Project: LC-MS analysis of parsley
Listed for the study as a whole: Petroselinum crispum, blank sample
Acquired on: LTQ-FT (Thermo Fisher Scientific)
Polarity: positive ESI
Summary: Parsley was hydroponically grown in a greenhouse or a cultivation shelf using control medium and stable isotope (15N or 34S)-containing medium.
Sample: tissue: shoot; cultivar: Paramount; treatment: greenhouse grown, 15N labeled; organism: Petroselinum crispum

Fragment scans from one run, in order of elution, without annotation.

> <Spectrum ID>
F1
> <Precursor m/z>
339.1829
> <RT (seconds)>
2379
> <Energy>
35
171.0168  8
174.9896  6
248.9073  7
251.0807  7
275.3350  21
279.1234  16
283.1747  12
293.1889  13
295.2081  19
303.0735  17
309.8911  5
311.1455  25
321.2263  100
329.7300  8
//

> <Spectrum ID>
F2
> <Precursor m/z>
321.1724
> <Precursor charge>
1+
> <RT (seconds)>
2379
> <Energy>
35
102.9191  12
144.9197  100
147.0003  23
189.1006  33
191.0568  23
233.0919  60
235.0713  12
276.9546  13
303.1266  5
//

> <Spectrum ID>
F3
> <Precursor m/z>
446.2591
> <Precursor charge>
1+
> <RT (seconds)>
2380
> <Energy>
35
429.1248  100
//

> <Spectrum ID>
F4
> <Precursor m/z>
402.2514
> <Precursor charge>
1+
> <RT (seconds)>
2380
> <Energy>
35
321.0761  100
338.9559  11
//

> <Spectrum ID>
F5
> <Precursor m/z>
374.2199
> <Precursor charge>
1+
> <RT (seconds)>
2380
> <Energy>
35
203.0924  16
252.9844  17
297.1279  17
312.3507  44
313.3880  31
316.8978  25
322.1223  18
324.9251  21
329.1020  14
331.1258  30
339.3138  29
348.3861  28
357.1689  100
360.2579  30
//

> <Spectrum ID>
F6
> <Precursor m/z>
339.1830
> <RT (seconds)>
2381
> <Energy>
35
146.8626  5
199.1007  7
215.1819  6
217.1976  19
218.0402  5
240.2896  4
248.9973  8
276.9300  14
279.8976  13
293.1365  8
297.2303  5
302.8650  7
311.1409  11
321.0470  100
//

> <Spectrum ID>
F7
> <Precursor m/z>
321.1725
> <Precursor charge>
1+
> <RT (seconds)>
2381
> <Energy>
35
102.9111  12
144.9816  100
146.9822  30
189.1169  27
191.0542  24
232.9114  70
235.0479  9
277.0982  12
303.2384  8
//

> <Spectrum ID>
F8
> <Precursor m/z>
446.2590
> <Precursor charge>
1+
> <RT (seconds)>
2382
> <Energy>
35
411.0603  4
429.1960  100
//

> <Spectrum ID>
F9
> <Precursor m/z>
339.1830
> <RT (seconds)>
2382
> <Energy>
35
177.0239  14
217.0860  11
234.8936  5
249.1815  8
275.1790  11
279.0907  16
283.0027  7
293.0825  12
296.1106  9
297.0832  16
307.0978  11
311.2122  27
321.0863  100
324.1609  9
//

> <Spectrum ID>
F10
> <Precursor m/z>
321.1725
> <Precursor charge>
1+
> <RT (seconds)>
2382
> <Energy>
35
102.9420  12
145.0233  100
146.9961  26
188.9852  37
190.9759  21
233.1193  60
235.1560  8
277.1038  12
303.1193  6
//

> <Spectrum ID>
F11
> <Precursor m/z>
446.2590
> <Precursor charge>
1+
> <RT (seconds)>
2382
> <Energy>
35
412.1414  5
430.0545  100
//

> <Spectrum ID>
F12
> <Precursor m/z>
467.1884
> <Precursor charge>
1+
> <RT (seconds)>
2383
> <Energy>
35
409.3286  100
//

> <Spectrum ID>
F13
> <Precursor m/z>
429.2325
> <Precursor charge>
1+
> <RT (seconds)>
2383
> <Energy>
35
133.0214  34
146.9321  23
177.0115  26
191.0592  21
206.9936  16
234.9548  72
278.9608  31
295.0250  20
322.9861  36
341.2144  14
367.0316  23
383.1136  46
385.3109  13
411.1270  100
//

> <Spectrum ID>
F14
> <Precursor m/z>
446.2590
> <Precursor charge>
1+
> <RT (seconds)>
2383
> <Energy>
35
412.1988  5
429.6606  57
430.2739  100
//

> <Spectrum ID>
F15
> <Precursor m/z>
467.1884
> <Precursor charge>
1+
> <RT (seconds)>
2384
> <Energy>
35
409.2166  100
449.2087  5
//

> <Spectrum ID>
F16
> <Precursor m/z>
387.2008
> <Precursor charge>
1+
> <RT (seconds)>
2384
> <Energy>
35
195.2450  14
224.9920  41
241.2035  16
284.9545  14
299.3083  26
303.2136  20
309.0476  28
326.2642  31
341.2631  68
343.1363  100
351.1137  22
359.1278  38
368.7357  69
378.4115  12
//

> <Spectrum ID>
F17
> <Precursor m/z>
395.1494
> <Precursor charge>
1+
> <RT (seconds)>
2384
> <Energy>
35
353.0796  8
377.1813  100
//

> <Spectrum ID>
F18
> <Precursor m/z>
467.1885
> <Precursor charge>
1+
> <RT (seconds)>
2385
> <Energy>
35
409.2924  100
449.3728  5
//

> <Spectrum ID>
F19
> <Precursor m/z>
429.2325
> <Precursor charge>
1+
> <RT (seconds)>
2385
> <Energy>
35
132.9596  46
147.0442  24
177.0170  36
191.0044  33
207.1354  15
220.9504  19
234.9825  75
278.9843  34
323.1984  48
341.1832  19
367.1959  14
383.1195  42
385.1419  20
411.0451  100
//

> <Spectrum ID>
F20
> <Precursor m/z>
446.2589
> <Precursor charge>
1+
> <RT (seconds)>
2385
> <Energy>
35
429.3992  18
430.2081  100
//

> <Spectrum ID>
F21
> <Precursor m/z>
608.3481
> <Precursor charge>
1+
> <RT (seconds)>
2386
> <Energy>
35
429.1706  100
//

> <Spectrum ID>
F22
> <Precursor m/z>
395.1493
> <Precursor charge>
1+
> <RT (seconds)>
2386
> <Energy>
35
346.9786  4
377.1651  100
//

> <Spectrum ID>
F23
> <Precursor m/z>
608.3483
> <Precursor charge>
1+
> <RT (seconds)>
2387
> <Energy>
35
429.1282  100
//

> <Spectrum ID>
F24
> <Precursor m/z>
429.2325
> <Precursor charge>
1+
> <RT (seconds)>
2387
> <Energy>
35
132.9953  52
146.9515  35
176.9862  45
190.9873  42
220.9757  24
234.9274  72
278.9553  32
295.1073  22
323.0771  61
327.1628  17
341.2432  21
383.1773  37
385.0778  20
411.1195  100
//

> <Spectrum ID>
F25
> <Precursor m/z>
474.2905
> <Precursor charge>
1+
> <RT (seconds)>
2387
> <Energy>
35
234.9891  5
323.0933  5
411.2679  9
429.1234  100
//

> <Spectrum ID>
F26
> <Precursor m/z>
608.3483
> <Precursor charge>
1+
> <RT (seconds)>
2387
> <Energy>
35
429.1420  40
430.1990  100
//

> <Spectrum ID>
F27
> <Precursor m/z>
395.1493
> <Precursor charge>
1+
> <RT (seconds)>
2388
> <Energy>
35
146.9655  5
319.0278  5
328.0659  5
347.1912  18
377.2315  100
//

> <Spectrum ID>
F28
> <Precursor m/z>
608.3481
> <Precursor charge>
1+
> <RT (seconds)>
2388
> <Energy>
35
429.1709  100
//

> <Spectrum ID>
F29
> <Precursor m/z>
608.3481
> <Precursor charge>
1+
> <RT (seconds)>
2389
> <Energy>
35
429.2253  47
430.1996  100
//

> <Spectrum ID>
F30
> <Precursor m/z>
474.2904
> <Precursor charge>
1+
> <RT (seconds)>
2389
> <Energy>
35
235.0007  5
323.1319  4
411.1069  10
429.1186  100
//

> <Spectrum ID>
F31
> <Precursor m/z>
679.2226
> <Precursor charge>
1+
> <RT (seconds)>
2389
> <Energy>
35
251.0914  10
259.1006  5
260.9886  5
263.1114  24
279.0294  5
291.1542  17
311.0897  94
323.2289  100
341.1379  24
361.1053  11
491.2859  5
635.2902  5
660.1936  17
661.1534  11
//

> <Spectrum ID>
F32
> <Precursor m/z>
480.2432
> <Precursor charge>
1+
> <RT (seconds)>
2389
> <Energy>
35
240.9690  13
285.9985  13
295.0638  68
314.1146  47
318.1322  32
331.1328  26
332.2531  17
359.1475  21
418.4950  12
436.4444  13
438.2681  13
444.6728  28
449.2214  13
462.2435  100
//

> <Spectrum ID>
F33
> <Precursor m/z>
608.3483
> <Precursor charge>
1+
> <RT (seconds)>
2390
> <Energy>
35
429.3580  70
430.2467  100
//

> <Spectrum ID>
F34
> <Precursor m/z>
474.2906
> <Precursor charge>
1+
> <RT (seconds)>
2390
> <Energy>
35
235.1344  5
323.0572  4
411.0681  8
429.1533  100
//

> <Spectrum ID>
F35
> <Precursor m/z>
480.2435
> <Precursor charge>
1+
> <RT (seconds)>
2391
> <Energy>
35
259.0933  30
295.0298  92
305.3538  17
312.2770  18
314.2157  60
317.2034  22
318.0033  66
329.7662  18
401.1372  22
436.2490  31
450.3070  14
462.0211  100
463.3149  16
471.0529  17
//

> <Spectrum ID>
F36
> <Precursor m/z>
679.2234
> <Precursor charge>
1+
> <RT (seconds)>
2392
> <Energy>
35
251.0836  13
263.3067  10
279.1508  17
291.2315  20
311.1842  94
323.1221  100
335.1317  5
341.1608  31
437.1219  6
517.2504  9
558.7405  6
660.0311  10
660.7377  5
661.4639  27
//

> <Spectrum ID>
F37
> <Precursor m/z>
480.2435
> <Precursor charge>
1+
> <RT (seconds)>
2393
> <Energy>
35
193.0312  21
197.0414  19
255.2672  22
282.0912  20
294.9369  80
314.2664  33
315.2328  21
317.2640  22
318.1467  26
358.9553  37
414.0923  24
436.3695  31
444.9918  22
462.2144  100
//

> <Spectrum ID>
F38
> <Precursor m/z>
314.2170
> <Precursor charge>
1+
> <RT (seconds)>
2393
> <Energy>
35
297.1176  100
//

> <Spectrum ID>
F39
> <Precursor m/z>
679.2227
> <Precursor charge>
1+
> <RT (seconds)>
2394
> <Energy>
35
251.1848  12
263.0441  5
279.2550  8
291.1943  20
311.2266  64
323.1180  100
327.2242  5
341.0850  27
473.1768  6
499.3416  6
517.0901  5
635.3430  5
660.3980  11
661.2421  18
//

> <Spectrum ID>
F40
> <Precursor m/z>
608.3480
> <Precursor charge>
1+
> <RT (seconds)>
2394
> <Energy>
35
429.2194  45
430.3503  59
431.2844  100
//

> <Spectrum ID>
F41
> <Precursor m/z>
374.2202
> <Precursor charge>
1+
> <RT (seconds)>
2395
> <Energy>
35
125.0139  8
135.1603  16
191.0382  17
228.9301  8
286.2980  18
312.1841  100
315.1899  12
329.1493  20
331.2408  23
342.1976  8
346.1497  25
347.1369  23
356.1639  27
356.8627  21
//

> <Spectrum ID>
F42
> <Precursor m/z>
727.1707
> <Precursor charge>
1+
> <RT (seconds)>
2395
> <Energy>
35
317.0998  100
359.1999  7
461.1942  5
479.1398  49
564.5297  9
565.1512  84
708.9903  8
//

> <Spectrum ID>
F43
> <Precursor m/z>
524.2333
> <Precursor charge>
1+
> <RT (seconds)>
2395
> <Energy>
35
151.0119  100
194.9858  5
326.8642  5
339.1403  9
343.8691  4
348.3024  7
362.1905  17
367.0373  4
471.0664  4
489.0598  5
501.3360  5
506.3682  14
//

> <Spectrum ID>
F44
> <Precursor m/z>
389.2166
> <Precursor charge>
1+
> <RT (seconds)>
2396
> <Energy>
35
183.0691  8
189.1205  15
190.9868  8
227.0640  51
254.9084  11
329.1447  17
342.7675  8
345.3035  26
353.2106  13
355.0447  12
357.1810  30
358.1895  18
369.3784  7
371.2032  100
//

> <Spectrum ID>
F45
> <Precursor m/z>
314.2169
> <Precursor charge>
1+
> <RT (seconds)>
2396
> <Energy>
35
296.4771  7
297.1491  100
//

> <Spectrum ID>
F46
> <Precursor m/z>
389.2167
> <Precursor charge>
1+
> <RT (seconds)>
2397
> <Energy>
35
189.0674  15
213.0815  18
227.0616  47
307.3613  15
308.1113  21
309.1924  22
313.2922  21
327.1857  18
342.2297  26
345.0712  30
353.1343  19
371.1272  100
372.1816  17
374.1417  21
//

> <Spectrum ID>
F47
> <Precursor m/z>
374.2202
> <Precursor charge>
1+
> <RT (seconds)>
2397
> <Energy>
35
150.1934  9
200.2067  8
249.8927  9
268.6998  16
286.2394  22
312.2624  100
314.9532  9
328.2446  9
331.8701  13
347.3546  11
356.2995  67
357.2129  16
360.4111  12
365.1949  14
//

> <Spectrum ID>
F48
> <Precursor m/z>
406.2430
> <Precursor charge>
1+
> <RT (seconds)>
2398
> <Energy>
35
205.2296  28
245.1185  19
256.2938  24
272.3198  100
291.1415  29
300.0339  22
317.2411  31
347.3521  23
374.1890  25
380.4247  19
387.2189  24
388.0866  52
392.2659  28
393.7902  46
//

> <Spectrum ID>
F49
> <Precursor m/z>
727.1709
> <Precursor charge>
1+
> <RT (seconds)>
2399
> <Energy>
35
317.1125  75
359.0869  8
461.1851  6
479.0533  52
547.2553  6
565.1117  100
683.3791  6
709.1799  8
//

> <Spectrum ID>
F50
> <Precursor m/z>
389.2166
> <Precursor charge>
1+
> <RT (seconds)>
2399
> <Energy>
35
133.1044  10
177.0374  10
212.9810  17
227.2243  61
249.0352  21
266.9318  18
289.1027  10
342.7937  12
345.2727  24
347.3130  16
357.2550  30
361.2248  13
371.1615  100
379.9349  21
//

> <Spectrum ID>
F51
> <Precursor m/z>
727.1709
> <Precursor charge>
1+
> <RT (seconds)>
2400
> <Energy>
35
301.1252  8
317.1748  51
318.1097  57
479.0979  26
480.1877  53
530.4523  8
565.2828  36
566.0748  100
578.1332  7
646.4805  11
684.3995  15
709.2648  17
710.0564  18
718.5282  12
//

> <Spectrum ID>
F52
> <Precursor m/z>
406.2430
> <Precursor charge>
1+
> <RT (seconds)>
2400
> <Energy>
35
203.9747  35
226.8912  24
236.2512  53
272.0639  17
276.1510  39
276.8716  18
305.1983  18
346.1433  54
360.1533  37
362.0420  41
374.1069  18
379.3379  83
388.1923  100
390.8587  57
//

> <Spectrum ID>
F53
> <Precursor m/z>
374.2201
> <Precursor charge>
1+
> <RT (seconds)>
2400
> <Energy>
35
198.0961  51
212.0938  27
287.3580  33
305.2179  58
315.2925  67
316.0468  41
323.9440  19
328.2278  20
329.2873  16
333.2345  32
338.6501  22
346.1590  70
356.1292  100
357.1871  26
//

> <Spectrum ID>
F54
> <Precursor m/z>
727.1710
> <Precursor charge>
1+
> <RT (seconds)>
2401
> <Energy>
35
317.0702  48
318.1712  44
360.3016  6
478.9545  26
479.8304  20
480.4381  8
565.0952  28
566.2001  100
621.3342  5
655.3575  5
674.2853  6
709.3082  13
710.1826  7
715.8434  6
//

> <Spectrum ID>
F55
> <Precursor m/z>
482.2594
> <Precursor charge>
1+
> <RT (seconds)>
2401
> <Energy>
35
187.0999  7
302.9237  7
314.6707  5
320.3764  9
332.9647  5
342.1236  12
360.0612  16
382.1886  100
446.3697  7
464.4268  35
465.4719  6
//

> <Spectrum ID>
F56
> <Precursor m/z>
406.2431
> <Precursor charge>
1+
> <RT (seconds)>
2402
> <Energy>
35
199.7761  14
225.0930  19
242.9855  13
270.9800  14
272.0584  58
305.2354  14
324.8471  30
347.2303  23
362.1812  23
362.9753  13
364.9211  16
378.6841  29
388.3638  100
392.3520  17
//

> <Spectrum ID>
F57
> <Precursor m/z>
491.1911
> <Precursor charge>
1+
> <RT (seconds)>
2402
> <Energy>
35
161.0353  42
163.0359  71
175.0604  12
187.0905  19
217.0253  18
311.1059  63
323.2082  80
329.2536  27
341.1308  48
393.0606  14
447.2243  12
455.1468  49
472.4929  15
473.1807  100
//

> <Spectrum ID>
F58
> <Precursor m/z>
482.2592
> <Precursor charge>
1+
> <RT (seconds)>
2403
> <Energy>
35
267.2086  11
285.0829  12
333.0109  11
359.1075  25
360.1863  30
382.2089  100
400.8365  10
438.0395  14
446.2472  13
446.9536  15
463.9838  23
464.6527  38
465.2662  11
473.4488  10
//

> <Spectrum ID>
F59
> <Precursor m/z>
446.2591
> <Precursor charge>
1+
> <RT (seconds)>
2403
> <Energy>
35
411.1248  6
429.1707  100
//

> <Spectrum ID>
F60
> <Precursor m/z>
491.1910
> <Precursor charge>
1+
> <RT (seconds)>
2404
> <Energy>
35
161.0038  62
163.0427  90
187.0753  28
216.9837  29
291.0851  13
311.2384  71
315.2050  14
323.1670  100
329.2139  25
341.1979  38
361.1688  15
437.1889  19
455.1182  47
473.1632  99
//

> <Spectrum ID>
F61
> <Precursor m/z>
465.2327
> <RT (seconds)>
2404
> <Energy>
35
194.9767  24
227.2338  8
284.8655  18
303.2083  73
319.0166  10
325.2378  10
335.1754  10
410.7404  15
417.3924  9
421.2631  22
429.2788  34
442.1264  16
447.3548  100
450.5166  9
//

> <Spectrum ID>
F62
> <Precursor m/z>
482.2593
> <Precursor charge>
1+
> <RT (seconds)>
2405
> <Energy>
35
183.0267  11
193.1250  10
247.0760  11
285.1163  22
326.7486  15
335.1252  15
342.1019  25
382.1356  100
425.4450  10
440.2213  16
446.9842  20
464.2065  65
464.9615  15
473.0661  10
//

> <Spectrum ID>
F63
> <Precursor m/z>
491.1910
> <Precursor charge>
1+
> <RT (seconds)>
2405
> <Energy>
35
161.0175  75
162.9427  95
175.0805  18
186.9992  26
217.1122  22
311.1348  76
314.9752  16
323.0592  73
329.1945  28
341.1792  49
425.2148  15
447.3010  13
455.1985  49
473.1477  100
//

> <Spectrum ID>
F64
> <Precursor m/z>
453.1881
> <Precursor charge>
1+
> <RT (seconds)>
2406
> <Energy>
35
144.9690  11
271.2476  33
289.0868  100
307.1062  7
409.2992  6
//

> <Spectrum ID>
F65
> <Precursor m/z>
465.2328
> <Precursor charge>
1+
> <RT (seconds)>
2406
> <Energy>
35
149.1247  11
195.1952  22
266.9788  12
285.2217  27
303.1957  26
319.2711  11
335.1139  14
403.0791  10
420.9757  11
429.1384  46
432.8526  11
447.1937  100
448.0075  11
456.2942  12
//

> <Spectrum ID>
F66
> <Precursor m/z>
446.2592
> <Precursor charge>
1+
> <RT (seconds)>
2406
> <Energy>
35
429.1128  100
//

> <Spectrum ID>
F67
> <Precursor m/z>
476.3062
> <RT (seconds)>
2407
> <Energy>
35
459.1697  100
//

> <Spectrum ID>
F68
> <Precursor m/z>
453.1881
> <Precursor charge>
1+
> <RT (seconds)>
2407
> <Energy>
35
145.0627  11
271.1403  29
289.1548  100
307.2300  7
409.2597  6
//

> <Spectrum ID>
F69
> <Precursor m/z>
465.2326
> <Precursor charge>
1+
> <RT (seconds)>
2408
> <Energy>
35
178.9630  7
195.1047  13
285.0260  7
303.1327  29
311.1431  7
319.0510  14
335.1910  9
389.2126  11
416.3771  6
417.4700  7
429.2340  35
432.9630  7
442.1459  7
447.3624  100
//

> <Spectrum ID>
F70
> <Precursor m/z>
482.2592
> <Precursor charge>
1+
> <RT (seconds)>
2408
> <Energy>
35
285.2821  7
303.2470  20
316.9790  6
321.0403  13
335.2296  18
383.2833  100
439.1274  5
447.1671  24
465.1935  68
//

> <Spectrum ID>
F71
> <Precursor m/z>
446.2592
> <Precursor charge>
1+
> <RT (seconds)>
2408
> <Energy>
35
429.1559  100
//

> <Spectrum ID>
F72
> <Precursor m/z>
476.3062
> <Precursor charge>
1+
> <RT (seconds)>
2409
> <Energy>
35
459.2395  100
//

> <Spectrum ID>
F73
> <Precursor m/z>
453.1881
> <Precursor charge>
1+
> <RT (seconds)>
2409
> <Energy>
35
145.0405  12
271.0703  30
289.1133  100
307.2512  6
409.2966  7
//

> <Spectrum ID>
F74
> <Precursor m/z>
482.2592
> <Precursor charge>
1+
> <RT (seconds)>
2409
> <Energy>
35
247.1952  6
275.1067  7
285.1364  9
303.1954  23
317.1297  11
321.1698  12
335.1336  44
383.2088  89
408.1231  8
429.3079  6
439.2827  7
446.6707  6
447.3142  20
465.2416  100
//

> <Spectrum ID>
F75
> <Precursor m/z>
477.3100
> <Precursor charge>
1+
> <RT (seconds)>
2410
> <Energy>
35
459.1847  13
460.2181  100
//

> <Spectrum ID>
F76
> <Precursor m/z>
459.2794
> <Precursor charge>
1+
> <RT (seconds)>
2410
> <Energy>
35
133.0376  61
175.0581  9
177.0859  100
221.1229  38
239.1300  9
265.1046  32
283.2678  12
309.1139  29
327.2355  15
353.0966  24
371.3020  51
397.0710  7
415.2644  52
441.0687  33
//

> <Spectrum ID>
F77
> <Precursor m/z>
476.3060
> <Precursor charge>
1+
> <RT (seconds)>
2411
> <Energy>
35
459.2443  100
//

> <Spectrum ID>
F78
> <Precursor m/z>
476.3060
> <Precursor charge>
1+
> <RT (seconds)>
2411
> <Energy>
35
459.1815  12
460.2103  100
//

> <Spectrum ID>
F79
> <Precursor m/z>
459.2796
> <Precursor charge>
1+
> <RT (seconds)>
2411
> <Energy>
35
133.0771  56
175.0635  10
177.0779  100
221.2039  32
223.1778  12
265.1212  42
283.0382  9
309.0525  38
327.2706  12
353.0901  35
371.2550  72
415.2712  71
423.2457  9
441.2270  34
//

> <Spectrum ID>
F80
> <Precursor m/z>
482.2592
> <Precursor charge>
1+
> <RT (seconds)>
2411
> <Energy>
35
261.1560  5
277.2722  6
303.2291  26
317.1473  8
319.2209  6
321.0715  11
335.1580  59
347.2595  6
383.2419  62
401.2017  7
408.2209  7
437.2751  6
447.3087  33
465.2886  100
//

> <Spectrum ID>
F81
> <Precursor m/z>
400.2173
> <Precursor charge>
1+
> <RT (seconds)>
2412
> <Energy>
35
147.8127  30
214.1078  25
230.7870  23
246.1182  33
268.1494  29
297.3027  58
314.7597  23
326.3485  32
328.0233  23
340.3654  100
365.2420  26
369.8343  41
383.1824  65
385.3130  46
//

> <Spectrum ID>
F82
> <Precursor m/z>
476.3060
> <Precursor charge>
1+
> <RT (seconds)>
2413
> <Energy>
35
459.4506  21
460.2376  100
//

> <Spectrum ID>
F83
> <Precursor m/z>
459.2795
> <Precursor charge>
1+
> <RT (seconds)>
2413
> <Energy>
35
132.9640  57
177.0609  100
220.9416  39
239.1003  11
265.1285  43
283.1225  9
309.1417  33
327.3228  8
353.2143  21
371.2625  59
396.9367  8
415.2115  57
441.1745  31
449.6619  7
//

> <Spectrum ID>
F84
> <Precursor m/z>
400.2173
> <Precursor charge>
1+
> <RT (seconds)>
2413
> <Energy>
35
239.0687  28
262.1028  15
312.3182  27
314.7469  39
316.3354  15
338.7054  60
340.3225  81
359.2141  42
380.9543  15
382.3120  100
383.0844  53
384.9518  20
386.4623  23
391.0132  31
//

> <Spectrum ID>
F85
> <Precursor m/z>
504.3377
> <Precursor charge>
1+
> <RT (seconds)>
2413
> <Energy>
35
459.1734  100
//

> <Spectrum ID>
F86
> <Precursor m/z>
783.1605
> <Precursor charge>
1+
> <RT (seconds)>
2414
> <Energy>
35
287.1592  29
329.1037  5
517.1915  9
535.0767  100
559.2059  8
577.0313  6
765.1290  5
//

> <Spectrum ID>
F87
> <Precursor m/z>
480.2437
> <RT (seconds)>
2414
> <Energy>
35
277.1968  4
295.0604  20
353.2412  4
366.7320  17
367.3420  7
437.2481  17
444.5095  7
445.4359  5
461.4731  29
462.2571  100
463.1710  36
471.0875  8
//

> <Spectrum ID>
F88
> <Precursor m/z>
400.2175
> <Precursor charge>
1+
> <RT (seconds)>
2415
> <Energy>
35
146.0872  21
148.0785  18
192.0531  25
202.0126  16
227.0433  17
314.3524  37
338.8484  16
358.0351  38
364.9513  41
372.0569  38
373.3519  41
381.7099  100
383.4390  28
385.0714  17
//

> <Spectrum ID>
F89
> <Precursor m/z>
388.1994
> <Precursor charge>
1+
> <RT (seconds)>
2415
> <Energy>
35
158.9837  27
207.1943  47
208.1123  44
226.1696  85
296.9665  30
302.3216  66
318.8494  22
340.3757  38
343.3021  40
353.1876  54
357.1485  78
369.2990  68
370.2884  100
371.4476  33
//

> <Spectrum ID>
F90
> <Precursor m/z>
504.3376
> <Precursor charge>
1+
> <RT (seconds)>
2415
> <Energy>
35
371.2809  4
459.2395  100
//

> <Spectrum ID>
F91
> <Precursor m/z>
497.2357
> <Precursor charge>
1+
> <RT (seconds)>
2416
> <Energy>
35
169.0293  8
182.9942  24
187.0972  13
189.0532  12
269.1423  8
297.1843  30
299.2406  21
315.2006  80
317.0846  33
333.1302  100
335.2772  17
451.2046  20
461.3000  10
479.3350  43
//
